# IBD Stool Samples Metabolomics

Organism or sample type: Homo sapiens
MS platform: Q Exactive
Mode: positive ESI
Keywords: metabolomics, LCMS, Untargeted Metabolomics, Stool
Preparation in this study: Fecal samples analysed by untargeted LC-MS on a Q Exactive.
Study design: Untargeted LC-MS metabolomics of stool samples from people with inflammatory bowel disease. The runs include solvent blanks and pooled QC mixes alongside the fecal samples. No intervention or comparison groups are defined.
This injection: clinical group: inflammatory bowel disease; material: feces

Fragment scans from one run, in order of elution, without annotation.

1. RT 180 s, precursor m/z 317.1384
strong (>30%): 81.0338 86.0966 106.0870 107.0858 120.0814 123.0444 137.0605 147.0443 181.0243 241.0980 255.1133 256.0972 271.0973 273.1127 283.1086 301.1192 302.1027
medium (5-30%): 74.0970 88.0540 147.0280 157.8752 279.3439 314.1465

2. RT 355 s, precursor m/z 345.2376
strong (>30%): 345.2379
weak (<5%): 95.0856 119.0859

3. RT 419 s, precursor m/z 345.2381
strong (>30%): 345.2379
medium (5-30%): 71.0860 81.0702 82.9453 90.9769 97.0649 99.0443 101.0601 112.8538 123.0419 123.0810 126.0918 158.9647 184.8903 229.0775 231.0134 233.1183 243.2759 333.1985
weak (<5%): 80.9483

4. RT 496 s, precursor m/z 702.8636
strong (>30%): 90.9767 158.9642 226.9516
medium (5-30%): 362.9265
weak (<5%): 56.0851 77.9957 78.9914 184.0742 209.9016 277.0208 279.8193 294.9386 316.2610 318.7800 601.0545
